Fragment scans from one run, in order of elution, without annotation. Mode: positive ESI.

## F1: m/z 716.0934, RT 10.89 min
| n | m/z | abundance |
| --- | --- | --- |
| 1 | 168.102 | 165 |
| 2 | 194.988 | 420 |
| 3 | 317.830 | 157 |
| 4 | 335.181 | 155 |
| 5 | 409.237 | 317 |
| 6 | 447.257 | 182 |
| 7 | 449.932 | 155 |
| 8 | 467.777 | 194 |
| 9 | 496.287 | 188 |
| 10 | 668.377 | 154 |
| 11 | 670.912 | 244 |
| 12 | 700.896 | 163 |
| 13 | 714.438 | 200 |
| 14 | 716.099 | 1000 |

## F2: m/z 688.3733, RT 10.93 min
| n | m/z | abundance |
| --- | --- | --- |
| 1 | 80.043 | 221 |
| 2 | 157.081 | 368 |
| 3 | 248.139 | 232 |
| 4 | 342.179 | 309 |
| 5 | 389.196 | 215 |
| 6 | 396.864 | 241 |
| 7 | 409.194 | 232 |
| 8 | 438.235 | 278 |
| 9 | 503.240 | 266 |
| 10 | 671.089 | 289 |
| 11 | 685.333 | 343 |
| 12 | 686.369 | 655 |
| 13 | 686.710 | 1000 |
| 14 | 688.379 | 377 |

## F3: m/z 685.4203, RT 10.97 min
| n | m/z | abundance |
| --- | --- | --- |
| 1 | 117.085 | 129 |
| 2 | 273.184 | 178 |
| 3 | 371.231 | 187 |
| 4 | 389.238 | 134 |
| 5 | 390.914 | 124 |
| 6 | 409.255 | 195 |
| 7 | 429.346 | 136 |
| 8 | 438.271 | 221 |
| 9 | 487.317 | 136 |
| 10 | 554.349 | 173 |
| 11 | 576.358 | 173 |
| 12 | 612.897 | 218 |
| 13 | 679.436 | 174 |
| 14 | 685.421 | 1000 |

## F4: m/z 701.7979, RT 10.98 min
| n | m/z | abundance |
| --- | --- | --- |
| 1 | 186.123 | 210 |
| 2 | 233.170 | 123 |
| 3 | 373.226 | 118 |
| 4 | 416.274 | 126 |
| 5 | 447.297 | 113 |
| 6 | 467.321 | 132 |
| 7 | 493.328 | 113 |
| 8 | 545.378 | 106 |
| 9 | 612.392 | 130 |
| 10 | 686.185 | 113 |
| 11 | 689.616 | 109 |
| 12 | 698.975 | 143 |
| 13 | 699.477 | 105 |
| 14 | 701.792 | 1000 |

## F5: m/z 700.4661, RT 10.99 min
| n | m/z | abundance |
| --- | --- | --- |
| 1 | 186.113 | 542 |
| 2 | 271.147 | 549 |
| 3 | 273.177 | 500 |
| 4 | 342.713 | 1000 |
| 5 | 380.257 | 528 |
| 6 | 389.247 | 493 |
| 7 | 402.746 | 639 |
| 8 | 431.768 | 618 |
| 9 | 461.789 | 528 |
| 10 | 524.310 | 542 |
| 11 | 545.361 | 653 |
| 12 | 554.118 | 535 |
| 13 | 564.366 | 528 |
| 14 | 698.949 | 722 |

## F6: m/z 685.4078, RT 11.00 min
| n | m/z | abundance |
| --- | --- | --- |
| 1 | 157.101 | 67 |
| 2 | 233.167 | 94 |
| 3 | 357.890 | 83 |
| 4 | 367.224 | 82 |
| 5 | 400.246 | 77 |
| 6 | 425.919 | 80 |
| 7 | 467.789 | 94 |
| 8 | 525.326 | 91 |
| 9 | 526.328 | 75 |
| 10 | 554.338 | 77 |
| 11 | 563.346 | 81 |
| 12 | 609.383 | 69 |
| 13 | 612.892 | 73 |
| 14 | 685.409 | 1000 |

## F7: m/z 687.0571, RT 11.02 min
| n | m/z | abundance |
| --- | --- | --- |
| 1 | 186.103 | 68 |
| 2 | 215.126 | 68 |
| 3 | 331.166 | 65 |
| 4 | 343.197 | 65 |
| 5 | 389.205 | 65 |
| 6 | 409.222 | 107 |
| 7 | 438.740 | 61 |
| 8 | 445.229 | 90 |
| 9 | 448.243 | 72 |
| 10 | 504.259 | 65 |
| 11 | 532.514 | 60 |
| 12 | 582.305 | 55 |
| 13 | 685.355 | 418 |
| 14 | 687.057 | 1000 |

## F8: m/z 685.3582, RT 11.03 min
| n | m/z | abundance |
| --- | --- | --- |
| 1 | 117.077 | 268 |
| 2 | 186.105 | 364 |
| 3 | 313.159 | 253 |
| 4 | 389.212 | 258 |
| 5 | 410.220 | 346 |
| 6 | 438.231 | 331 |
| 7 | 467.264 | 286 |
| 8 | 467.753 | 268 |
| 9 | 554.306 | 241 |
| 10 | 583.316 | 308 |
| 11 | 612.333 | 293 |
| 12 | 641.375 | 286 |
| 13 | 679.381 | 328 |
| 14 | 685.359 | 1000 |

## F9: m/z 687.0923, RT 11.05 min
| n | m/z | abundance |
| --- | --- | --- |
| 1 | 117.083 | 45 |
| 2 | 186.114 | 54 |
| 3 | 313.182 | 50 |
| 4 | 380.723 | 70 |
| 5 | 409.238 | 55 |
| 6 | 429.260 | 84 |
| 7 | 437.742 | 46 |
| 8 | 438.262 | 48 |
| 9 | 467.281 | 115 |
| 10 | 467.778 | 46 |
| 11 | 496.293 | 51 |
| 12 | 525.820 | 78 |
| 13 | 685.393 | 114 |
| 14 | 687.091 | 1000 |

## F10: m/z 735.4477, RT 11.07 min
| n | m/z | abundance |
| --- | --- | --- |
| 1 | 99.071 | 179 |
| 2 | 146.087 | 173 |
| 3 | 157.111 | 167 |
| 4 | 158.958 | 148 |
| 5 | 228.796 | 179 |
| 6 | 389.230 | 220 |
| 7 | 409.241 | 210 |
| 8 | 496.807 | 193 |
| 9 | 511.292 | 150 |
| 10 | 670.382 | 165 |
| 11 | 686.753 | 296 |
| 12 | 687.078 | 220 |
| 13 | 710.832 | 158 |
| 14 | 735.448 | 1000 |

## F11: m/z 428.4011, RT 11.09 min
| n | m/z | abundance |
| --- | --- | --- |
| 1 | 158.967 | 119 |
| 2 | 163.087 | 56 |
| 3 | 164.099 | 61 |
| 4 | 181.118 | 58 |
| 5 | 191.149 | 56 |
| 6 | 226.956 | 54 |
| 7 | 241.065 | 52 |
| 8 | 261.092 | 53 |
| 9 | 273.178 | 51 |
| 10 | 317.395 | 66 |
| 11 | 327.120 | 56 |
| 12 | 384.274 | 55 |
| 13 | 426.297 | 53 |
| 14 | 428.400 | 1000 |

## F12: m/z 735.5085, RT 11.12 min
| n | m/z | abundance |
| --- | --- | --- |
| 1 | 247.834 | 144 |
| 2 | 371.250 | 150 |
| 3 | 397.266 | 137 |
| 4 | 409.966 | 146 |
| 5 | 438.786 | 204 |
| 6 | 470.299 | 155 |
| 7 | 493.337 | 157 |
| 8 | 525.363 | 224 |
| 9 | 549.393 | 141 |
| 10 | 721.960 | 162 |
| 11 | 730.897 | 137 |
| 12 | 732.295 | 139 |
| 13 | 732.987 | 137 |
| 14 | 735.509 | 1000 |

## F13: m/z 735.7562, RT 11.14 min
| n | m/z | abundance |
| --- | --- | --- |
| 1 | 325.859 | 132 |
| 2 | 353.854 | 118 |
| 3 | 402.247 | 113 |
| 4 | 467.765 | 116 |
| 5 | 518.290 | 127 |
| 6 | 545.311 | 167 |
| 7 | 547.285 | 113 |
| 8 | 670.392 | 114 |
| 9 | 680.855 | 116 |
| 10 | 686.716 | 114 |
| 11 | 700.144 | 113 |
| 12 | 705.430 | 138 |
| 13 | 733.711 | 172 |
| 14 | 735.752 | 1000 |

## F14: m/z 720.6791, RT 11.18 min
| n | m/z | abundance |
| --- | --- | --- |
| 1 | 101.080 | 92 |
| 2 | 144.051 | 95 |
| 3 | 194.963 | 124 |
| 4 | 322.137 | 134 |
| 5 | 371.168 | 99 |
| 6 | 445.199 | 93 |
| 7 | 467.209 | 98 |
| 8 | 467.715 | 108 |
| 9 | 547.764 | 127 |
| 10 | 554.260 | 131 |
| 11 | 718.127 | 102 |
| 12 | 718.319 | 111 |
| 13 | 719.117 | 100 |
| 14 | 720.679 | 1000 |

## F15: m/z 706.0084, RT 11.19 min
| n | m/z | abundance |
| --- | --- | --- |
| 1 | 90.961 | 126 |
| 2 | 380.663 | 149 |
| 3 | 409.177 | 182 |
| 4 | 410.197 | 116 |
| 5 | 493.727 | 133 |
| 6 | 496.223 | 393 |
| 7 | 554.754 | 142 |
| 8 | 555.256 | 129 |
| 9 | 593.824 | 115 |
| 10 | 605.271 | 169 |
| 11 | 612.296 | 190 |
| 12 | 702.948 | 115 |
| 13 | 704.087 | 277 |
| 14 | 706.005 | 1000 |

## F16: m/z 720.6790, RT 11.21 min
| n | m/z | abundance |
| --- | --- | --- |
| 1 | 176.978 | 121 |
| 2 | 194.965 | 125 |
| 3 | 233.132 | 150 |
| 4 | 402.185 | 195 |
| 5 | 410.173 | 149 |
| 6 | 435.199 | 178 |
| 7 | 438.198 | 117 |
| 8 | 467.718 | 134 |
| 9 | 475.735 | 114 |
| 10 | 493.213 | 184 |
| 11 | 699.825 | 153 |
| 12 | 718.535 | 256 |
| 13 | 718.724 | 113 |
| 14 | 720.676 | 1000 |

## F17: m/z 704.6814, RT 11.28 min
| n | m/z | abundance |
| --- | --- | --- |
| 1 | 117.061 | 630 |
| 2 | 186.084 | 685 |
| 3 | 234.126 | 553 |
| 4 | 389.164 | 838 |
| 5 | 415.858 | 523 |
| 6 | 429.193 | 716 |
| 7 | 438.189 | 548 |
| 8 | 467.206 | 1000 |
| 9 | 496.215 | 634 |
| 10 | 496.726 | 523 |
| 11 | 525.241 | 604 |
| 12 | 622.283 | 685 |
| 13 | 702.329 | 559 |
| 14 | 702.829 | 898 |

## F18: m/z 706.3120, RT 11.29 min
| n | m/z | abundance |
| --- | --- | --- |
| 1 | 108.060 | 57 |
| 2 | 197.068 | 42 |
| 3 | 273.132 | 42 |
| 4 | 351.143 | 45 |
| 5 | 415.840 | 55 |
| 6 | 437.181 | 46 |
| 7 | 438.178 | 62 |
| 8 | 496.213 | 71 |
| 9 | 505.218 | 52 |
| 10 | 554.241 | 54 |
| 11 | 583.263 | 43 |
| 12 | 670.302 | 62 |
| 13 | 703.555 | 83 |
| 14 | 706.314 | 1000 |

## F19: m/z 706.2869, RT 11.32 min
| n | m/z | abundance |
| --- | --- | --- |
| 1 | 175.085 | 38 |
| 2 | 233.111 | 51 |
| 3 | 380.143 | 48 |
| 4 | 389.140 | 75 |
| 5 | 409.158 | 40 |
| 6 | 438.163 | 65 |
| 7 | 447.171 | 37 |
| 8 | 467.181 | 55 |
| 9 | 525.213 | 37 |
| 10 | 525.705 | 45 |
| 11 | 554.214 | 47 |
| 12 | 703.269 | 79 |
| 13 | 704.021 | 55 |
| 14 | 706.288 | 1000 |

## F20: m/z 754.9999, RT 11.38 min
| n | m/z | abundance |
| --- | --- | --- |
| 1 | 165.064 | 103 |
| 2 | 209.087 | 104 |
| 3 | 376.825 | 93 |
| 4 | 389.155 | 112 |
| 5 | 395.162 | 92 |
| 6 | 419.169 | 99 |
| 7 | 454.859 | 93 |
| 8 | 465.513 | 93 |
| 9 | 516.572 | 90 |
| 10 | 558.453 | 90 |
| 11 | 598.271 | 87 |
| 12 | 706.649 | 87 |
| 13 | 713.792 | 94 |
| 14 | 754.997 | 1000 |

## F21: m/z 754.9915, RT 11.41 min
| n | m/z | abundance |
| --- | --- | --- |
| 1 | 99.054 | 275 |
| 2 | 115.046 | 165 |
| 3 | 239.092 | 180 |
| 4 | 351.134 | 169 |
| 5 | 396.820 | 161 |
| 6 | 446.672 | 149 |
| 7 | 474.196 | 151 |
| 8 | 495.708 | 153 |
| 9 | 525.711 | 219 |
| 10 | 571.760 | 163 |
| 11 | 631.554 | 151 |
| 12 | 706.962 | 167 |
| 13 | 720.320 | 178 |
| 14 | 754.994 | 1000 |

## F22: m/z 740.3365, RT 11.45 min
| n | m/z | abundance |
| --- | --- | --- |
| 1 | 87.026 | 185 |
| 2 | 102.042 | 225 |
| 3 | 247.764 | 187 |
| 4 | 321.117 | 187 |
| 5 | 380.156 | 187 |
| 6 | 419.154 | 193 |
| 7 | 463.224 | 238 |
| 8 | 467.699 | 200 |
| 9 | 532.228 | 210 |
| 10 | 634.293 | 198 |
| 11 | 698.238 | 253 |
| 12 | 724.319 | 187 |
| 13 | 737.071 | 203 |
| 14 | 740.336 | 1000 |

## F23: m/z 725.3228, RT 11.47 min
| n | m/z | abundance |
| --- | --- | --- |
| 1 | 157.068 | 174 |
| 2 | 233.126 | 124 |
| 3 | 257.855 | 107 |
| 4 | 273.125 | 114 |
| 5 | 351.142 | 129 |
| 6 | 389.166 | 103 |
| 7 | 424.481 | 108 |
| 8 | 438.181 | 108 |
| 9 | 467.703 | 161 |
| 10 | 526.228 | 99 |
| 11 | 557.987 | 118 |
| 12 | 583.243 | 137 |
| 13 | 723.733 | 120 |
| 14 | 725.328 | 1000 |

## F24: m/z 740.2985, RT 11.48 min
| n | m/z | abundance |
| --- | --- | --- |
| 1 | 198.960 | 163 |
| 2 | 208.082 | 131 |
| 3 | 348.794 | 140 |
| 4 | 389.144 | 150 |
| 5 | 402.137 | 133 |
| 6 | 409.153 | 173 |
| 7 | 438.165 | 256 |
| 8 | 474.197 | 145 |
| 9 | 615.526 | 133 |
| 10 | 632.922 | 145 |
| 11 | 736.780 | 140 |
| 12 | 737.258 | 143 |
| 13 | 738.783 | 258 |
| 14 | 740.297 | 1000 |

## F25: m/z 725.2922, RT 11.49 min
| n | m/z | abundance |
| --- | --- | --- |
| 1 | 87.022 | 119 |
| 2 | 108.059 | 104 |
| 3 | 401.810 | 107 |
| 4 | 410.155 | 139 |
| 5 | 496.194 | 127 |
| 6 | 503.201 | 169 |
| 7 | 505.188 | 138 |
| 8 | 512.861 | 202 |
| 9 | 525.199 | 115 |
| 10 | 554.216 | 137 |
| 11 | 641.653 | 123 |
| 12 | 681.256 | 106 |
| 13 | 722.376 | 112 |
| 14 | 725.292 | 1000 |

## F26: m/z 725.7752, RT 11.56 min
| n | m/z | abundance |
| --- | --- | --- |
| 1 | 117.083 | 75 |
| 2 | 175.120 | 48 |
| 3 | 351.206 | 49 |
| 4 | 400.231 | 62 |
| 5 | 409.235 | 52 |
| 6 | 438.250 | 51 |
| 7 | 467.769 | 76 |
| 8 | 496.293 | 70 |
| 9 | 525.308 | 73 |
| 10 | 583.363 | 76 |
| 11 | 680.418 | 48 |
| 12 | 723.932 | 55 |
| 13 | 724.211 | 65 |
| 14 | 725.778 | 1000 |

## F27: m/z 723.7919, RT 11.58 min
| n | m/z | abundance |
| --- | --- | --- |
| 1 | 342.185 | 468 |
| 2 | 351.201 | 1000 |
| 3 | 380.214 | 660 |
| 4 | 409.241 | 714 |
| 5 | 435.251 | 646 |
| 6 | 467.271 | 507 |
| 7 | 496.294 | 483 |
| 8 | 505.303 | 660 |
| 9 | 526.329 | 547 |
| 10 | 554.839 | 532 |
| 11 | 563.325 | 571 |
| 12 | 583.348 | 630 |
| 13 | 679.394 | 625 |
| 14 | 707.423 | 581 |

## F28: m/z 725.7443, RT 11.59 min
| n | m/z | abundance |
| --- | --- | --- |
| 1 | 117.077 | 35 |
| 2 | 380.202 | 33 |
| 3 | 380.708 | 39 |
| 4 | 389.207 | 32 |
| 5 | 409.210 | 37 |
| 6 | 409.718 | 36 |
| 7 | 447.239 | 43 |
| 8 | 467.251 | 37 |
| 9 | 612.346 | 49 |
| 10 | 613.336 | 37 |
| 11 | 621.357 | 33 |
| 12 | 641.869 | 36 |
| 13 | 724.165 | 35 |
| 14 | 725.746 | 1000 |

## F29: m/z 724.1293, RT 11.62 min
| n | m/z | abundance |
| --- | --- | --- |
| 1 | 117.083 | 463 |
| 2 | 322.185 | 483 |
| 3 | 351.199 | 500 |
| 4 | 409.240 | 1000 |
| 5 | 435.246 | 517 |
| 6 | 438.254 | 682 |
| 7 | 447.262 | 467 |
| 8 | 467.275 | 678 |
| 9 | 505.296 | 942 |
| 10 | 525.308 | 492 |
| 11 | 525.815 | 673 |
| 12 | 546.338 | 463 |
| 13 | 554.338 | 558 |
| 14 | 670.409 | 512 |

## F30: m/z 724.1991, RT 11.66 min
| n | m/z | abundance |
| --- | --- | --- |
| 1 | 175.138 | 551 |
| 2 | 186.131 | 731 |
| 3 | 351.233 | 610 |
| 4 | 380.257 | 700 |
| 5 | 409.777 | 545 |
| 6 | 438.301 | 808 |
| 7 | 447.302 | 748 |
| 8 | 467.337 | 593 |
| 9 | 467.833 | 1000 |
| 10 | 525.873 | 797 |
| 11 | 670.995 | 587 |
| 12 | 699.499 | 551 |
| 13 | 721.758 | 760 |
| 14 | 722.083 | 533 |

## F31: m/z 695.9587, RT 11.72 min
| n | m/z | abundance |
| --- | --- | --- |
| 1 | 117.089 | 496 |
| 2 | 175.135 | 376 |
| 3 | 409.260 | 548 |
| 4 | 409.774 | 404 |
| 5 | 438.287 | 500 |
| 6 | 447.288 | 444 |
| 7 | 467.302 | 396 |
| 8 | 487.820 | 476 |
| 9 | 496.319 | 540 |
| 10 | 619.652 | 376 |
| 11 | 621.410 | 380 |
| 12 | 692.463 | 540 |
| 13 | 692.704 | 556 |
| 14 | 695.960 | 1000 |

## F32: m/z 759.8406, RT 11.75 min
| n | m/z | abundance |
| --- | --- | --- |
| 1 | 166.133 | 178 |
| 2 | 187.120 | 180 |
| 3 | 206.131 | 171 |
| 4 | 215.143 | 164 |
| 5 | 431.248 | 178 |
| 6 | 445.275 | 225 |
| 7 | 493.319 | 171 |
| 8 | 505.334 | 171 |
| 9 | 515.299 | 178 |
| 10 | 525.412 | 211 |
| 11 | 752.069 | 239 |
| 12 | 755.109 | 183 |
| 13 | 757.996 | 176 |
| 14 | 759.842 | 1000 |

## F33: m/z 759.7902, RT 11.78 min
| n | m/z | abundance |
| --- | --- | --- |
| 1 | 215.130 | 148 |
| 2 | 331.195 | 152 |
| 3 | 351.687 | 177 |
| 4 | 373.208 | 159 |
| 5 | 378.224 | 139 |
| 6 | 467.277 | 182 |
| 7 | 467.944 | 141 |
| 8 | 496.286 | 196 |
| 9 | 550.742 | 150 |
| 10 | 609.371 | 150 |
| 11 | 699.932 | 139 |
| 12 | 744.789 | 143 |
| 13 | 756.717 | 136 |
| 14 | 759.794 | 1000 |

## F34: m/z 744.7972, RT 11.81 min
| n | m/z | abundance |
| --- | --- | --- |
| 1 | 186.114 | 71 |
| 2 | 194.990 | 142 |
| 3 | 290.996 | 76 |
| 4 | 411.904 | 85 |
| 5 | 438.256 | 98 |
| 6 | 455.275 | 75 |
| 7 | 467.266 | 79 |
| 8 | 467.296 | 111 |
| 9 | 525.817 | 132 |
| 10 | 554.335 | 79 |
| 11 | 670.411 | 87 |
| 12 | 737.520 | 84 |
| 13 | 740.153 | 69 |
| 14 | 744.793 | 1000 |

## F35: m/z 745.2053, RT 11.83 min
| n | m/z | abundance |
| --- | --- | --- |
| 1 | 132.997 | 62 |
| 2 | 352.273 | 69 |
| 3 | 380.267 | 105 |
| 4 | 409.279 | 106 |
| 5 | 438.296 | 88 |
| 6 | 447.307 | 65 |
| 7 | 474.326 | 68 |
| 8 | 499.107 | 69 |
| 9 | 512.717 | 65 |
| 10 | 545.881 | 77 |
| 11 | 583.418 | 120 |
| 12 | 679.490 | 66 |
| 13 | 697.507 | 65 |
| 14 | 745.205 | 1000 |

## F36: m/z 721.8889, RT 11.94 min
| n | m/z | abundance |
| --- | --- | --- |
| 1 | 124.107 | 381 |
| 2 | 168.806 | 227 |
| 3 | 186.166 | 326 |
| 4 | 228.860 | 214 |
| 5 | 272.202 | 233 |
| 6 | 380.330 | 436 |
| 7 | 409.370 | 318 |
| 8 | 467.417 | 309 |
| 9 | 546.486 | 255 |
| 10 | 554.491 | 233 |
| 11 | 612.554 | 266 |
| 12 | 718.170 | 219 |
| 13 | 718.633 | 378 |
| 14 | 721.896 | 1000 |

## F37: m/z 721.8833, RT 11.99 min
| n | m/z | abundance |
| --- | --- | --- |
| 1 | 117.118 | 273 |
| 2 | 253.215 | 192 |
| 3 | 313.263 | 273 |
| 4 | 389.365 | 192 |
| 5 | 409.365 | 460 |
| 6 | 438.375 | 337 |
| 7 | 487.411 | 251 |
| 8 | 600.508 | 196 |
| 9 | 625.527 | 198 |
| 10 | 702.417 | 203 |
| 11 | 718.377 | 231 |
| 12 | 718.638 | 231 |
| 13 | 718.883 | 256 |
| 14 | 721.888 | 1000 |

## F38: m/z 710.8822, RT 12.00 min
| n | m/z | abundance |
| --- | --- | --- |
| 1 | 124.112 | 299 |
| 2 | 149.117 | 299 |
| 3 | 327.296 | 305 |
| 4 | 373.312 | 446 |
| 5 | 409.859 | 312 |
| 6 | 438.382 | 332 |
| 7 | 438.885 | 416 |
| 8 | 496.932 | 517 |
| 9 | 525.454 | 319 |
| 10 | 526.470 | 413 |
| 11 | 554.491 | 326 |
| 12 | 670.591 | 356 |
| 13 | 707.885 | 289 |
| 14 | 710.873 | 1000 |

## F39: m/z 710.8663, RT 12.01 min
| n | m/z | abundance |
| --- | --- | --- |
| 1 | 124.105 | 241 |
| 2 | 144.113 | 181 |
| 3 | 299.261 | 133 |
| 4 | 300.763 | 135 |
| 5 | 371.311 | 173 |
| 6 | 409.428 | 157 |
| 7 | 438.372 | 242 |
| 8 | 474.060 | 138 |
| 9 | 584.506 | 154 |
| 10 | 670.599 | 157 |
| 11 | 674.327 | 182 |
| 12 | 700.332 | 152 |
| 13 | 701.037 | 149 |
| 14 | 710.863 | 1000 |

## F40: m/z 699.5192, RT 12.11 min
| n | m/z | abundance |
| --- | --- | --- |
| 1 | 113.069 | 402 |
| 2 | 144.087 | 633 |
| 3 | 259.162 | 407 |
| 4 | 280.692 | 387 |
| 5 | 293.216 | 466 |
| 6 | 371.269 | 520 |
| 7 | 389.273 | 589 |
| 8 | 429.336 | 412 |
| 9 | 467.344 | 589 |
| 10 | 496.352 | 387 |
| 11 | 554.408 | 746 |
| 12 | 612.446 | 589 |
| 13 | 696.759 | 505 |
| 14 | 699.525 | 1000 |

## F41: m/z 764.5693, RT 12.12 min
| n | m/z | abundance |
| --- | --- | --- |
| 1 | 186.137 | 144 |
| 2 | 233.191 | 209 |
| 3 | 380.268 | 211 |
| 4 | 409.786 | 213 |
| 5 | 438.319 | 165 |
| 6 | 447.319 | 161 |
| 7 | 563.408 | 266 |
| 8 | 679.515 | 179 |
| 9 | 710.507 | 161 |
| 10 | 737.553 | 189 |
| 11 | 741.565 | 185 |
| 12 | 745.234 | 158 |
| 13 | 757.676 | 154 |
| 14 | 764.570 | 1000 |

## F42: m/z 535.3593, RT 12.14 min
| n | m/z | abundance |
| --- | --- | --- |
| 1 | 111.053 | 129 |
| 2 | 140.073 | 143 |
| 3 | 160.856 | 136 |
| 4 | 174.108 | 136 |
| 5 | 175.088 | 169 |
| 6 | 269.096 | 152 |
| 7 | 301.237 | 143 |
| 8 | 313.094 | 131 |
| 9 | 398.379 | 131 |
| 10 | 432.258 | 152 |
| 11 | 478.871 | 143 |
| 12 | 489.109 | 150 |
| 13 | 532.438 | 248 |
| 14 | 535.355 | 1000 |

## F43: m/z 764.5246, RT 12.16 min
| n | m/z | abundance |
| --- | --- | --- |
| 1 | 344.214 | 99 |
| 2 | 380.255 | 129 |
| 3 | 389.242 | 147 |
| 4 | 438.298 | 135 |
| 5 | 447.289 | 119 |
| 6 | 496.337 | 111 |
| 7 | 496.829 | 115 |
| 8 | 554.378 | 121 |
| 9 | 699.925 | 104 |
| 10 | 710.992 | 103 |
| 11 | 747.232 | 173 |
| 12 | 758.491 | 98 |
| 13 | 762.913 | 103 |
| 14 | 764.529 | 1000 |

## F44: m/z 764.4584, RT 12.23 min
| n | m/z | abundance |
| --- | --- | --- |
| 1 | 186.107 | 75 |
| 2 | 313.170 | 43 |
| 3 | 332.187 | 48 |
| 4 | 380.210 | 64 |
| 5 | 400.224 | 44 |
| 6 | 409.241 | 81 |
| 7 | 458.275 | 45 |
| 8 | 525.316 | 65 |
| 9 | 525.812 | 51 |
| 10 | 554.320 | 62 |
| 11 | 583.345 | 48 |
| 12 | 733.161 | 48 |
| 13 | 747.217 | 45 |
| 14 | 764.458 | 1000 |

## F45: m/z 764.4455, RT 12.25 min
| n | m/z | abundance |
| --- | --- | --- |
| 1 | 409.222 | 51 |
| 2 | 410.224 | 46 |
| 3 | 438.241 | 43 |
| 4 | 447.248 | 42 |
| 5 | 467.757 | 48 |
| 6 | 468.265 | 35 |
| 7 | 470.262 | 35 |
| 8 | 496.777 | 37 |
| 9 | 562.311 | 37 |
| 10 | 583.349 | 48 |
| 11 | 583.837 | 36 |
| 12 | 670.398 | 65 |
| 13 | 670.877 | 40 |
| 14 | 764.446 | 1000 |

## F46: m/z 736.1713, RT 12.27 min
| n | m/z | abundance |
| --- | --- | --- |
| 1 | 198.957 | 126 |
| 2 | 378.234 | 130 |
| 3 | 438.742 | 185 |
| 4 | 447.244 | 289 |
| 5 | 467.253 | 212 |
| 6 | 467.751 | 166 |
| 7 | 493.267 | 126 |
| 8 | 529.621 | 127 |
| 9 | 583.331 | 154 |
| 10 | 666.867 | 123 |
| 11 | 699.649 | 218 |
| 12 | 733.151 | 136 |
| 13 | 733.395 | 124 |
| 14 | 736.163 | 1000 |

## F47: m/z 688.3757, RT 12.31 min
| n | m/z | abundance |
| --- | --- | --- |
| 1 | 102.057 | 455 |
| 2 | 186.099 | 450 |
| 3 | 438.235 | 530 |
| 4 | 487.260 | 495 |
| 5 | 496.263 | 505 |
| 6 | 554.802 | 485 |
| 7 | 583.311 | 490 |
| 8 | 649.003 | 430 |
| 9 | 684.861 | 855 |
| 10 | 685.139 | 685 |
| 11 | 685.369 | 1000 |
| 12 | 685.622 | 600 |
| 13 | 685.872 | 715 |
| 14 | 688.379 | 610 |

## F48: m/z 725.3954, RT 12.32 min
| n | m/z | abundance |
| --- | --- | --- |
| 1 | 305.829 | 253 |
| 2 | 342.197 | 188 |
| 3 | 380.201 | 298 |
| 4 | 409.213 | 213 |
| 5 | 456.895 | 186 |
| 6 | 458.260 | 228 |
| 7 | 496.263 | 378 |
| 8 | 503.271 | 188 |
| 9 | 504.257 | 269 |
| 10 | 641.857 | 253 |
| 11 | 649.722 | 221 |
| 12 | 721.875 | 309 |
| 13 | 722.401 | 280 |
| 14 | 725.397 | 1000 |

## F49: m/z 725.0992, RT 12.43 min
| n | m/z | abundance |
| --- | --- | --- |
| 1 | 313.139 | 93 |
| 2 | 438.205 | 103 |
| 3 | 450.388 | 92 |
| 4 | 468.204 | 113 |
| 5 | 496.231 | 112 |
| 6 | 554.262 | 96 |
| 7 | 563.287 | 88 |
| 8 | 583.788 | 114 |
| 9 | 679.343 | 108 |
| 10 | 710.612 | 91 |
| 11 | 721.850 | 200 |
| 12 | 722.082 | 199 |
| 13 | 722.346 | 143 |
| 14 | 725.102 | 1000 |

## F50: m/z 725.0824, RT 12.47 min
| n | m/z | abundance |
| --- | --- | --- |
| 1 | 313.130 | 178 |
| 2 | 351.149 | 262 |
| 3 | 389.175 | 199 |
| 4 | 467.217 | 245 |
| 5 | 496.223 | 300 |
| 6 | 497.243 | 207 |
| 7 | 525.237 | 180 |
| 8 | 584.277 | 242 |
| 9 | 612.284 | 159 |
| 10 | 679.324 | 175 |
| 11 | 691.803 | 221 |
| 12 | 721.605 | 166 |
| 13 | 721.940 | 214 |
| 14 | 725.087 | 1000 |

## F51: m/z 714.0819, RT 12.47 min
| n | m/z | abundance |
| --- | --- | --- |
| 1 | 264.142 | 180 |
| 2 | 373.162 | 221 |
| 3 | 377.184 | 244 |
| 4 | 380.173 | 200 |
| 5 | 429.191 | 273 |
| 6 | 477.482 | 190 |
| 7 | 554.269 | 242 |
| 8 | 583.254 | 258 |
| 9 | 641.308 | 198 |
| 10 | 699.823 | 221 |
| 11 | 710.325 | 227 |
| 12 | 710.823 | 256 |
| 13 | 712.289 | 182 |
| 14 | 714.084 | 1000 |

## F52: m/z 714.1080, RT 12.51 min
| n | m/z | abundance |
| --- | --- | --- |
| 1 | 380.183 | 151 |
| 2 | 409.697 | 229 |
| 3 | 467.233 | 135 |
| 4 | 467.736 | 170 |
| 5 | 496.251 | 183 |
| 6 | 554.279 | 154 |
| 7 | 583.295 | 163 |
| 8 | 640.316 | 157 |
| 9 | 661.350 | 158 |
| 10 | 680.609 | 186 |
| 11 | 699.851 | 167 |
| 12 | 710.869 | 191 |
| 13 | 711.309 | 142 |
| 14 | 714.116 | 1000 |

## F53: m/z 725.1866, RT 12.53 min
| n | m/z | abundance |
| --- | --- | --- |
| 1 | 175.116 | 154 |
| 2 | 377.215 | 135 |
| 3 | 380.219 | 152 |
| 4 | 391.235 | 172 |
| 5 | 400.230 | 173 |
| 6 | 409.740 | 224 |
| 7 | 438.258 | 186 |
| 8 | 496.285 | 155 |
| 9 | 583.347 | 183 |
| 10 | 612.361 | 152 |
| 11 | 711.413 | 181 |
| 12 | 721.923 | 181 |
| 13 | 722.181 | 143 |
| 14 | 725.181 | 1000 |

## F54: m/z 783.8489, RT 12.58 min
| n | m/z | abundance |
| --- | --- | --- |
| 1 | 174.991 | 104 |
| 2 | 371.737 | 120 |
| 3 | 438.270 | 161 |
| 4 | 525.104 | 117 |
| 5 | 554.337 | 129 |
| 6 | 583.386 | 104 |
| 7 | 634.070 | 120 |
| 8 | 714.223 | 124 |
| 9 | 714.435 | 104 |
| 10 | 737.465 | 184 |
| 11 | 750.484 | 153 |
| 12 | 750.981 | 179 |
| 13 | 751.247 | 114 |
| 14 | 783.850 | 1000 |

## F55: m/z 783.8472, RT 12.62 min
| n | m/z | abundance |
| --- | --- | --- |
| 1 | 175.128 | 159 |
| 2 | 400.254 | 155 |
| 3 | 409.249 | 150 |
| 4 | 427.689 | 116 |
| 5 | 467.298 | 183 |
| 6 | 525.824 | 126 |
| 7 | 583.392 | 122 |
| 8 | 621.403 | 113 |
| 9 | 642.402 | 135 |
| 10 | 679.428 | 188 |
| 11 | 759.667 | 129 |
| 12 | 762.436 | 123 |
| 13 | 764.188 | 147 |
| 14 | 783.844 | 1000 |

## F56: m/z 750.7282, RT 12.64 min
| n | m/z | abundance |
| --- | --- | --- |
| 1 | 109.072 | 184 |
| 2 | 146.092 | 225 |
| 3 | 380.232 | 278 |
| 4 | 437.775 | 198 |
| 5 | 483.804 | 193 |
| 6 | 583.395 | 196 |
| 7 | 619.414 | 198 |
| 8 | 666.665 | 208 |
| 9 | 699.462 | 208 |
| 10 | 714.215 | 268 |
| 11 | 718.196 | 186 |
| 12 | 747.467 | 191 |
| 13 | 748.223 | 191 |
| 14 | 750.729 | 1000 |

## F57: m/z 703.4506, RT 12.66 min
| n | m/z | abundance |
| --- | --- | --- |
| 1 | 247.829 | 160 |
| 2 | 313.186 | 166 |
| 3 | 335.211 | 160 |
| 4 | 429.262 | 184 |
| 5 | 467.297 | 166 |
| 6 | 467.796 | 219 |
| 7 | 525.345 | 197 |
| 8 | 670.441 | 182 |
| 9 | 688.676 | 270 |
| 10 | 699.696 | 279 |
| 11 | 699.942 | 219 |
| 12 | 700.445 | 209 |
| 13 | 701.064 | 205 |
| 14 | 703.451 | 1000 |

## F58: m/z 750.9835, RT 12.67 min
| n | m/z | abundance |
| --- | --- | --- |
| 1 | 177.112 | 250 |
| 2 | 253.137 | 199 |
| 3 | 331.198 | 204 |
| 4 | 344.958 | 215 |
| 5 | 380.233 | 199 |
| 6 | 416.258 | 183 |
| 7 | 438.271 | 206 |
| 8 | 439.281 | 215 |
| 9 | 496.811 | 197 |
| 10 | 525.334 | 253 |
| 11 | 531.997 | 181 |
| 12 | 554.344 | 250 |
| 13 | 714.468 | 264 |
| 14 | 750.983 | 1000 |

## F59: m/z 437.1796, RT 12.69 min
| n | m/z | abundance |
| --- | --- | --- |
| 1 | 158.972 | 139 |
| 2 | 162.991 | 218 |
| 3 | 186.997 | 119 |
| 4 | 187.070 | 141 |
| 5 | 199.022 | 129 |
| 6 | 207.071 | 137 |
| 7 | 237.110 | 123 |
| 8 | 255.049 | 119 |
| 9 | 301.032 | 125 |
| 10 | 327.217 | 129 |
| 11 | 335.119 | 135 |
| 12 | 421.277 | 121 |
| 13 | 435.320 | 139 |
| 14 | 437.178 | 1000 |

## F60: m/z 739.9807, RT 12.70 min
| n | m/z | abundance |
| --- | --- | --- |
| 1 | 101.055 | 816 |
| 2 | 153.093 | 680 |
| 3 | 157.119 | 888 |
| 4 | 198.967 | 728 |
| 5 | 305.867 | 664 |
| 6 | 357.881 | 664 |
| 7 | 391.907 | 712 |
| 8 | 438.275 | 1000 |
| 9 | 487.313 | 904 |
| 10 | 603.377 | 680 |
| 11 | 662.439 | 640 |
| 12 | 717.096 | 808 |
| 13 | 724.985 | 848 |
| 14 | 737.227 | 656 |

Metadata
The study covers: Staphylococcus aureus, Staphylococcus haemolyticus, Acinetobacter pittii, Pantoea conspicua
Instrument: maXis
Run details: material: bacterial isolate extract; method: C18 reversed phase, positive mode, maXis Impact; extract: 50% methanol
Dataset: Metabolome vs Metagenome Project
Repository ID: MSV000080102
